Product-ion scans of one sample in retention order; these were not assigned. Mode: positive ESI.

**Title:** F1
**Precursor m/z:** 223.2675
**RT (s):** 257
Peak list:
(119.087,34)
(137.115,19)
(162.980,54)
(178.027,29)
(180.099,26)
(190.008,28)
(203.803,23)
(204.211,20)
(205.118,100)
(208.053,23)
$$$$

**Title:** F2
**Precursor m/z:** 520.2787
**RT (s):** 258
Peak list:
(415.233,5)
(457.050,5)
(465.334,4)
(475.355,4)
(483.052,5)
(485.103,4)
(501.176,12)
(502.068,8)
(503.217,100)
(504.170,18)
$$$$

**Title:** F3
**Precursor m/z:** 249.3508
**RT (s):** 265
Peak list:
(131.140,17)
(159.069,66)
(187.061,100)
(188.067,19)
(189.072,73)
(193.069,17)
(219.072,17)
(221.074,39)
(231.078,41)
(232.052,16)
$$$$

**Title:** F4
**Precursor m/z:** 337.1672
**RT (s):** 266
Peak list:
(143.081,19)
(189.042,66)
(204.099,6)
(205.092,100)
(221.052,12)
(231.067,22)
(249.067,33)
(267.029,69)
(268.040,9)
(319.181,9)
$$$$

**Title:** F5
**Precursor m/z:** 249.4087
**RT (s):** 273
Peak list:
(159.116,34)
(187.050,60)
(189.043,39)
(193.037,28)
(203.957,35)
(204.161,38)
(221.103,80)
(230.201,54)
(231.036,100)
(232.049,55)
$$$$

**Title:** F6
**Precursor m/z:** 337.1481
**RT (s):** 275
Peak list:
(143.044,35)
(189.059,81)
(203.065,8)
(205.091,100)
(221.153,19)
(231.051,32)
(249.090,32)
(267.059,78)
(318.075,8)
(319.134,21)
$$$$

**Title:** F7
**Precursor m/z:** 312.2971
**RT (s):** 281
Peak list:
(117.137,12)
(143.091,15)
(145.039,95)
(162.044,16)
(176.027,14)
(177.039,100)
(188.025,25)
(195.069,25)
(218.027,26)
(295.026,11)
$$$$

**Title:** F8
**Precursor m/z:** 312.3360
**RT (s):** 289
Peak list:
(145.083,99)
(177.054,100)
(188.074,35)
(192.081,24)
(195.123,54)
(218.002,26)
(268.037,26)
(275.129,21)
(293.122,48)
(295.108,32)
$$$$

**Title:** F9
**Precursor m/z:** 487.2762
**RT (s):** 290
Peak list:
(393.181,13)
(423.207,12)
(433.164,25)
(451.208,54)
(452.229,13)
(467.194,30)
(468.189,25)
(469.164,100)
(470.174,38)
(471.175,17)
$$$$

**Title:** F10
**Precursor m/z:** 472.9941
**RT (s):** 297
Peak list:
(311.124,16)
(417.199,14)
(419.256,31)
(435.231,42)
(437.217,50)
(443.249,36)
(453.227,100)
(454.188,37)
(455.205,74)
(456.248,27)
$$$$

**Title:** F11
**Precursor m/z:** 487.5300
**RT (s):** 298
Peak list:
(377.180,17)
(433.150,19)
(435.196,17)
(451.180,49)
(452.262,22)
(453.173,37)
(468.239,24)
(469.185,100)
(470.210,33)
(471.194,78)
$$$$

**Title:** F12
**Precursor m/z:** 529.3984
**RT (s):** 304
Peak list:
(260.048,23)
(429.230,24)
(471.145,12)
(473.218,13)
(481.241,10)
(483.278,10)
(493.210,20)
(511.207,100)
(512.178,40)
(513.179,21)
$$$$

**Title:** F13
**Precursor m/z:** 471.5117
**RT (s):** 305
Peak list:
(399.215,8)
(417.189,10)
(419.226,14)
(435.198,26)
(436.221,10)
(437.220,12)
(452.199,22)
(453.179,100)
(454.201,21)
(455.188,25)
$$$$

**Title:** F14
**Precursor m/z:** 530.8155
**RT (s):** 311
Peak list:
(259.062,10)
(260.075,27)
(319.195,15)
(443.157,18)
(461.194,42)
(473.180,23)
(495.252,14)
(511.228,33)
(513.224,100)
(514.237,21)
$$$$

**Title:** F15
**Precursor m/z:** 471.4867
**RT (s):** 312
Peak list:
(417.204,10)
(419.231,12)
(435.231,34)
(436.221,13)
(437.217,15)
(441.247,8)
(452.267,22)
(453.210,100)
(454.196,39)
(455.192,40)
$$$$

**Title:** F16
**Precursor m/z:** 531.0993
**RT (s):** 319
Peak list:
(439.223,23)
(459.139,34)
(461.153,51)
(473.131,25)
(483.207,38)
(493.202,26)
(511.210,77)
(512.205,35)
(513.204,100)
(514.199,31)
$$$$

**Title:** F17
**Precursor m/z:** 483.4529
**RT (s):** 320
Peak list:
(385.269,32)
(403.241,28)
(421.241,80)
(422.251,24)
(424.222,27)
(425.178,100)
(447.210,18)
(464.208,28)
(465.182,52)
(467.124,21)
$$$$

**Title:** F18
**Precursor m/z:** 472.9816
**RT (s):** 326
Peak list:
(265.149,32)
(293.188,35)
(351.162,38)
(419.230,38)
(435.190,42)
(437.208,60)
(453.219,91)
(454.230,37)
(455.222,100)
(456.210,33)
$$$$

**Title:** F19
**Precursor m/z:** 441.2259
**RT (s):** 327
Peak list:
(179.139,34)
(269.134,12)
(285.155,10)
(335.181,8)
(345.121,8)
(405.232,11)
(421.224,37)
(422.189,16)
(423.219,100)
(424.218,14)
$$$$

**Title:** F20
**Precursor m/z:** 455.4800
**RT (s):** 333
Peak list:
(331.157,5)
(379.188,15)
(397.209,7)
(401.163,5)
(419.232,27)
(420.217,6)
(436.764,5)
(437.209,100)
(438.219,27)
(439.188,8)
$$$$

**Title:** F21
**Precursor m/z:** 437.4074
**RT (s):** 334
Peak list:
(349.166,9)
(361.154,7)
(373.202,5)
(379.221,14)
(391.192,8)
(401.190,23)
(402.215,6)
(419.213,100)
(420.217,27)
(421.284,5)
$$$$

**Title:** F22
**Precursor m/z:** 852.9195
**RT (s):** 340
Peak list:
(398.377,31)
(399.362,15)
(706.450,88)
(707.410,100)
(708.366,37)
(722.303,4)
$$$$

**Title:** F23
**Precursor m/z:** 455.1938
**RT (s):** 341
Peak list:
(380.160,10)
(389.233,6)
(407.231,6)
(417.248,18)
(418.242,6)
(419.235,18)
(435.215,100)
(436.219,43)
(437.234,49)
(438.266,9)
$$$$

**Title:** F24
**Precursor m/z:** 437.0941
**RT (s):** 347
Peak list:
(359.188,10)
(377.208,12)
(379.174,18)
(393.229,10)
(401.177,22)
(405.220,11)
(417.204,83)
(418.222,45)
(419.212,100)
(420.209,25)
$$$$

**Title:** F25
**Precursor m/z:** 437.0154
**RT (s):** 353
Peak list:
(359.184,8)
(375.195,7)
(377.175,9)
(389.234,13)
(399.202,7)
(401.245,7)
(405.194,15)
(417.197,100)
(418.207,33)
(419.210,35)
$$$$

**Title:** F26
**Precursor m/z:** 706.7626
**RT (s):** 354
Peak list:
(380.331,8)
(398.324,43)
(399.365,30)
(560.343,100)
(561.361,44)
(562.301,16)
(587.150,6)
(687.378,6)
(688.251,12)
(689.275,6)
$$$$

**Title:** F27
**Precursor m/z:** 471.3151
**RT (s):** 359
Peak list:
(367.173,12)
(417.200,12)
(419.266,13)
(435.208,46)
(436.235,14)
(451.222,18)
(452.192,12)
(453.204,100)
(454.206,28)
(455.258,16)
$$$$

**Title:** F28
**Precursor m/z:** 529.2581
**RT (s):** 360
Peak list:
(335.166,38)
(403.176,48)
(427.204,67)
(439.235,26)
(443.172,81)
(481.206,30)
(499.202,100)
(500.226,39)
(511.172,85)
(512.172,29)
$$$$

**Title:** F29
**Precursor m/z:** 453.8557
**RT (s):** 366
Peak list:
(261.125,14)
(377.193,12)
(391.191,8)
(401.150,9)
(407.158,12)
(417.178,22)
(419.175,19)
(435.195,100)
(436.177,26)
(437.220,88)
$$$$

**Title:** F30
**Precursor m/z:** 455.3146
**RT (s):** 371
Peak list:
(173.145,6)
(219.163,8)
(233.203,8)
(243.199,12)
(261.167,100)
(262.195,17)
(419.226,8)
(435.261,8)
(437.208,48)
(438.192,13)
$$$$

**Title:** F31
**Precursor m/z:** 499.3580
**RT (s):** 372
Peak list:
(345.197,10)
(359.236,11)
(401.189,17)
(419.218,45)
(420.249,14)
(437.234,16)
(463.210,13)
(480.225,29)
(481.188,100)
(482.252,25)
$$$$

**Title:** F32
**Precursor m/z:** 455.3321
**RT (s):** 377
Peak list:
(243.178,12)
(261.170,96)
(262.164,15)
(419.229,51)
(420.251,15)
(435.204,27)
(436.234,23)
(437.221,100)
(438.201,31)
(439.212,17)
$$$$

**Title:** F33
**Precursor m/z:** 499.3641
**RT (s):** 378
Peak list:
(300.115,38)
(301.142,25)
(419.222,22)
(437.297,20)
(441.158,88)
(441.305,16)
(442.218,25)
(480.232,30)
(481.238,100)
(482.205,31)
$$$$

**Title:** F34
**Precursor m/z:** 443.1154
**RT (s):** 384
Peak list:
(203.103,10)
(227.093,11)
(261.126,13)
(287.114,11)
(405.167,15)
(413.263,23)
(423.267,36)
(424.231,11)
(425.228,100)
(426.251,22)
$$$$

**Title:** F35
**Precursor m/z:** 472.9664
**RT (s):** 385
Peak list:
(345.137,19)
(379.220,20)
(385.199,17)
(419.240,13)
(435.232,26)
(437.225,29)
(453.220,100)
(454.235,35)
(455.228,79)
(456.234,21)
$$$$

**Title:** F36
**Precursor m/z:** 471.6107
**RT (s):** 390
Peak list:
(395.186,14)
(399.248,9)
(417.210,47)
(418.187,10)
(435.217,100)
(436.264,30)
(437.225,9)
(452.218,8)
(453.199,26)
(455.221,28)
$$$$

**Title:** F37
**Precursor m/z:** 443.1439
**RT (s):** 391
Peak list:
(265.122,14)
(287.102,21)
(355.175,21)
(367.208,22)
(405.277,20)
(407.246,21)
(423.221,69)
(424.266,20)
(425.254,100)
(426.315,19)
$$$$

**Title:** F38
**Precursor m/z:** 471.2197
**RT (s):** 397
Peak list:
(259.171,22)
(417.218,17)
(423.223,10)
(433.231,19)
(435.217,35)
(451.222,100)
(452.211,45)
(453.226,43)
(454.239,11)
(455.244,10)
$$$$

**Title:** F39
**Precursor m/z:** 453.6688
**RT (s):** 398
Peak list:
(279.174,13)
(399.209,13)
(407.236,15)
(417.207,44)
(418.218,13)
(419.256,31)
(434.242,24)
(435.221,100)
(436.235,22)
(437.232,74)
$$$$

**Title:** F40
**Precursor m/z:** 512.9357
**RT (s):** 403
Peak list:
(317.104,26)
(329.171,6)
(333.118,8)
(387.194,100)
(388.202,27)
(403.161,33)
(404.166,7)
(443.151,15)
(455.215,8)
(495.184,8)
$$$$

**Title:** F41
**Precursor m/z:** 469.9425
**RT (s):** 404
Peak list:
(383.207,12)
(395.166,17)
(407.188,11)
(415.191,11)
(417.231,13)
(433.211,31)
(435.238,51)
(451.191,100)
(452.223,28)
(453.215,70)
$$$$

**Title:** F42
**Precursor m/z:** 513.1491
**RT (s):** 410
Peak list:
(317.103,20)
(329.138,8)
(387.175,100)
(388.191,21)
(389.227,4)
(403.166,7)
(443.130,11)
(455.181,6)
(495.241,17)
(496.231,6)
$$$$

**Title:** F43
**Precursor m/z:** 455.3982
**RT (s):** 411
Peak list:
(261.179,20)
(291.222,13)
(367.196,19)
(419.202,44)
(420.244,13)
(435.274,14)
(436.213,23)
(437.211,100)
(438.228,38)
(439.244,34)
$$$$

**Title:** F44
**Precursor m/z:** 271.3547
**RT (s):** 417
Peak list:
(105.084,34)
(111.016,100)
(123.022,33)
(124.959,39)
(126.075,66)
(137.053,37)
(184.991,33)
(186.163,46)
(209.053,45)
(242.241,46)
$$$$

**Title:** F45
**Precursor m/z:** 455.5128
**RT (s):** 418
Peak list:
(261.199,20)
(281.103,12)
(299.199,11)
(367.160,18)
(419.211,33)
(435.245,15)
(436.288,17)
(437.210,100)
(438.244,34)
(439.201,13)
$$$$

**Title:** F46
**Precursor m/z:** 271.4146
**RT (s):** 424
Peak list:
(151.047,54)
(183.084,53)
(186.220,99)
(227.056,51)
(235.179,45)
(242.976,59)
(245.959,53)
(252.085,47)
(253.172,100)
(255.017,88)
$$$$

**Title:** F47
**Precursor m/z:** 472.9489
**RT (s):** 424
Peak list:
(417.220,19)
(419.239,28)
(435.239,39)
(436.253,13)
(437.235,60)
(438.210,16)
(453.219,89)
(454.219,36)
(455.251,100)
(456.224,33)
$$$$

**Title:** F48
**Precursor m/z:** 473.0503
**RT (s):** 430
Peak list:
(267.152,20)
(329.174,25)
(347.168,21)
(367.171,15)
(435.230,43)
(437.213,47)
(453.211,100)
(454.227,34)
(455.244,92)
(456.301,17)
$$$$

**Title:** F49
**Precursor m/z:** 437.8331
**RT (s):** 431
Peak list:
(243.150,9)
(279.125,10)
(393.182,14)
(401.221,22)
(402.221,10)
(407.220,10)
(418.186,10)
(419.234,100)
(420.220,35)
(421.252,42)
$$$$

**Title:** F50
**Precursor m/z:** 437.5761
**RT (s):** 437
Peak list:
(231.165,13)
(321.135,6)
(325.116,6)
(391.272,7)
(401.255,16)
(407.235,7)
(418.209,9)
(419.210,100)
(420.208,25)
(421.270,16)
$$$$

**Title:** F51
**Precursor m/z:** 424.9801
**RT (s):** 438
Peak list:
(181.132,13)
(265.203,16)
(267.134,29)
(283.130,21)
(285.150,14)
(387.221,26)
(389.241,27)
(405.227,92)
(406.240,22)
(407.248,100)
$$$$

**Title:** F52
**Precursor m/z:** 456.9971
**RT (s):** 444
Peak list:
(329.192,32)
(369.170,53)
(387.167,35)
(419.247,19)
(421.270,24)
(422.282,11)
(437.230,66)
(438.233,21)
(439.228,100)
(440.196,14)
$$$$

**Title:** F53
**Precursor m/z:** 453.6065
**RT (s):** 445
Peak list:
(259.157,12)
(407.255,19)
(417.190,31)
(418.179,9)
(419.195,21)
(425.223,10)
(434.266,12)
(435.189,100)
(436.195,23)
(437.217,32)
$$$$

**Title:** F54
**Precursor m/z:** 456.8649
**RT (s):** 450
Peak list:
(355.155,6)
(367.128,7)
(401.276,9)
(419.253,27)
(420.257,7)
(421.228,22)
(437.211,100)
(438.232,34)
(439.234,71)
(440.245,14)
$$$$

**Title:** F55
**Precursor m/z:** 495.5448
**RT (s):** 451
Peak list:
(317.098,22)
(387.180,100)
(388.176,17)
(425.152,9)
(427.217,8)
(435.279,11)
(437.227,16)
(477.236,9)
(478.243,12)
(479.192,15)
$$$$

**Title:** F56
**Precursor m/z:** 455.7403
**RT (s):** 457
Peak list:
(267.186,16)
(337.151,20)
(355.153,13)
(363.180,17)
(419.240,34)
(421.246,45)
(436.219,13)
(437.237,100)
(438.226,24)
(439.230,72)
$$$$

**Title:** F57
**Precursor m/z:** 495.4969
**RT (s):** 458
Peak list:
(236.039,26)
(317.139,15)
(387.146,60)
(388.199,17)
(437.197,19)
(461.250,16)
(476.373,22)
(477.256,50)
(478.216,48)
(479.253,100)
$$$$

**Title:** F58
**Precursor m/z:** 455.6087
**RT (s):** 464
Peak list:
(261.146,15)
(369.166,11)
(385.151,11)
(409.260,21)
(419.253,44)
(421.219,39)
(436.253,40)
(437.245,100)
(438.198,39)
(439.251,66)
$$$$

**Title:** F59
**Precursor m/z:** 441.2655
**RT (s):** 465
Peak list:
(265.121,10)
(293.144,9)
(371.201,12)
(387.235,11)
(403.237,16)
(405.259,29)
(421.235,64)
(422.248,28)
(423.260,100)
(424.245,19)
$$$$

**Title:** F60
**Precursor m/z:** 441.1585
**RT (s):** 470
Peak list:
(265.165,14)
(351.181,9)
(393.281,32)
(403.242,17)
(405.260,33)
(406.257,12)
(421.247,71)
(422.259,28)
(423.258,100)
(424.267,20)
$$$$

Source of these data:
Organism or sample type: Fungi
Acquired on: amaZon X
Preparation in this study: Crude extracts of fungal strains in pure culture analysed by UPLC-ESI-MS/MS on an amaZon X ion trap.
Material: crude extract of pure fungal culture
Setting: root endosphere isolate
Method: UPLC-ESI-MS/MS, amaZon X
Project: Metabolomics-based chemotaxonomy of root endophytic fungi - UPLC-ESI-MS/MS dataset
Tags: Endophytes, Fungi
